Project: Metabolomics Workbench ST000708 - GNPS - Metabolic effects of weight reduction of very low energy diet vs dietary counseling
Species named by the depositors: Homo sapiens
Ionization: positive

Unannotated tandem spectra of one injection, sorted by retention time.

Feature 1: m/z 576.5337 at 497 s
#Product m/z|int [%]
576.5351|100
559.3831|16
277.2171|4
102.1294|4
559.4310|4
574.6880|2
233.1844|2
447.2823|1
447.2519|1
133.0837|1
315.2010|1
303.2141|1

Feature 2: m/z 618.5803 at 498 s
#Product m/z|int [%]
618.5829|100
88.1142|53
88.0763|26
228.2656|13
102.1259|7
277.2246|5
540.9024|5

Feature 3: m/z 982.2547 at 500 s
#Product m/z|int [%]
982.2553|100
371.1007|16
355.0697|15
445.1205|12
429.0867|8
341.0157|6
281.0495|5
519.1346|3
266.9974|2
297.0834|2
503.0994|2
223.0623|1
979.0991|1
415.0372|1
207.0334|1
299.0587|1
595.1345|1

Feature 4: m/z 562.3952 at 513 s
#Product m/z|int [%]
562.3989|100
88.1127|27
545.4548|8
433.3684|3
167.0697|1
413.2682|1
149.0620|1

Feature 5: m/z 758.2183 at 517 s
#Product m/z|int [%]
758.2219|100
281.0513|18
503.1069|14
429.0894|9
341.0178|8
415.0372|6
355.0697|6
221.0840|4
147.0655|2
326.9663|2
207.0322|2
295.1039|1
266.9991|1
741.1950|1
755.8053|1
475.0037|1

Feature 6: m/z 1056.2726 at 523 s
#Product m/z|int [%]
1056.2739|100
371.1017|14
355.0702|13
445.1187|10
429.0912|6
341.0182|4
281.0501|2
266.9985|2
519.1427|2
503.1066|2
595.1293|1
223.0607|1
207.0361|1
519.1668|1

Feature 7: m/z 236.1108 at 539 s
#Product m/z|int [%]
159.0648|100
236.1131|57
158.0124|11
219.0831|10
98.9777|9
74.9321|5
194.0901|5
180.1110|4
113.0582|4
194.1220|4
219.1449|4
124.0825|3
180.1248|3
219.1271|3
57.0378|2
99.0447|2

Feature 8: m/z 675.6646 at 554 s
#Product m/z|int [%]
640.6259|100
360.3514|52
675.6633|17
658.6352|4

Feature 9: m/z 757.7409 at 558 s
#Product m/z|int [%]
757.7443|100
100.1131|26
697.5881|23
337.2421|10
338.2448|7
83.0864|2
398.2993|1
397.2932|1
696.5819|1
637.5280|1

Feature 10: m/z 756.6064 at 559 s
#Product m/z|int [%]
756.6006|100
696.5847|32
337.2432|20
397.2901|3
397.3126|1
416.3098|1
100.1133|1
754.2168|1
365.1215|1

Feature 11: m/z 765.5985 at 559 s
#Product m/z|int [%]
680.6146|100
765.5944|72
580.5375|11
683.6266|4
703.5995|3

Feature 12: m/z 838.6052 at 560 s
#Product m/z|int [%]
778.5871|100
419.2429|12
761.5090|11
773.5466|5
791.5295|4
498.3137|4
773.5149|3
791.5694|3
761.4738|3
680.6058|2
803.5972|2

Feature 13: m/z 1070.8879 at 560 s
#Product m/z|int [%]
680.6182|100
413.2647|90
1070.8939|87

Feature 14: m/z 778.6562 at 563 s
#Product m/z|int [%]
743.6203|100
778.6570|78
473.3283|30
221.0473|20
725.6061|11
761.6286|9
461.2933|7
193.0160|4
713.5710|3
237.0438|3
731.5911|3
489.3214|2
209.0115|2
579.5376|2

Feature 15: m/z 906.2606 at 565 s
#Product m/z|int [%]
906.2565|100
429.0879|20
355.0688|14
341.0174|6
281.0504|5
221.0838|3
503.1076|2
889.2285|1
295.1029|1
207.0322|1
415.0340|1
266.9984|1
147.0657|1
651.1418|1
400.9859|1
903.3645|1
577.1237|1
489.0536|1
369.1208|1

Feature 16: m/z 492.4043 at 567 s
#Product m/z|int [%]
102.1284|100
492.4044|44
475.2975|11
363.1714|9
419.2343|8
307.1077|3
60.0825|3
251.0457|2

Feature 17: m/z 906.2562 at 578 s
#Product m/z|int [%]
906.2591|100
429.0892|16
355.0710|12
341.0174|6
221.0859|4
281.0506|3
415.0365|2
503.1077|2
207.0300|1
577.1362|1
267.0005|1
295.0998|1
846.4705|1
326.9661|1
489.0565|1
503.0913|1
369.1148|1
651.1464|1
147.0645|1

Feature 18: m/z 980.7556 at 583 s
#Product m/z|int [%]
963.7247|100
980.7534|23
429.0873|18
281.0504|15
503.1052|14
355.0698|13
655.4972|11
504.1094|9
430.0884|9
341.0171|8
291.2325|8
221.0843|7
356.0699|5
282.0519|3
415.0358|3
964.2564|3
207.0315|3
295.1011|2
342.0161|2

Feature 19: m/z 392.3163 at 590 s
#Product m/z|int [%]
149.0230|100
150.0261|52
167.0334|12
280.1635|7
168.0365|6
271.9393|4
279.1591|4
71.0872|3
113.1329|2

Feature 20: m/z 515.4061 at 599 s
#Product m/z|int [%]
515.4131|100
329.2127|27
455.2266|21
143.0154|20
414.2682|11
437.2043|11
88.1135|8
413.2621|8
455.2588|3
89.0094|3
89.1180|2
115.0217|2
161.0258|2
347.2271|2
329.2452|2
55.0202|2

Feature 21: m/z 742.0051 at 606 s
#Product m/z|int [%]
742.0031|100
577.8499|26
659.9271|11
576.8457|1

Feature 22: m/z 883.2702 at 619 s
#Product m/z|int [%]
883.2726|100
578.8185|23
579.8203|18
611.8708|15
580.8317|10
801.6772|9
610.8498|7
865.0626|6
823.1609|5
580.8113|5
579.8516|5
781.6462|4
823.5214|3
581.8137|2
581.8376|2
578.8692|2
823.0861|1
801.6987|1

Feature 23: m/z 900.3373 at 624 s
#Product m/z|int [%]
595.8486|100
596.8546|91
611.8720|43
612.8842|43
597.8593|23
613.8847|13
594.8463|8
598.8611|7
601.5292|6
597.9004|2
594.8730|2
897.4567|2
840.4561|2

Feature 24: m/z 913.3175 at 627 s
#Product m/z|int [%]
913.3198|100
609.8663|37
608.8594|33
610.8721|30
611.8782|21
612.8843|14
613.8891|7
607.8537|3
910.4044|1
614.8948|1

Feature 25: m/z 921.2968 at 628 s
#Product m/z|int [%]
921.3001|100
615.8962|18
616.8987|17
614.8925|11
613.8881|4
918.3697|1
632.8525|1
633.8578|1
612.8809|1
611.8771|1
617.9014|1

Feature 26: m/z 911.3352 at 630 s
#Product m/z|int [%]
607.8538|100
608.8596|87
606.8478|76
609.8661|72
610.8701|56
611.8750|39
612.8859|22
613.8867|10
605.8390|7

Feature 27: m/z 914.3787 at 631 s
#Product m/z|int [%]
610.8729|100
609.8655|89
611.8785|78
612.8846|47
613.8891|20
608.8575|10
614.8960|3
911.4080|3

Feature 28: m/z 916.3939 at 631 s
#Product m/z|int [%]
611.8781|100
612.8849|93
613.8910|44
610.8713|12
614.8930|6
913.4133|2

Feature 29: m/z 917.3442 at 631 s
#Product m/z|int [%]
917.3432|100
612.8836|73
613.8903|52
611.8777|11
614.8932|7
914.4193|2

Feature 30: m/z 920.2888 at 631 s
#Product m/z|int [%]
615.8995|100
614.8970|81
613.8902|34
616.8995|5
612.8838|4
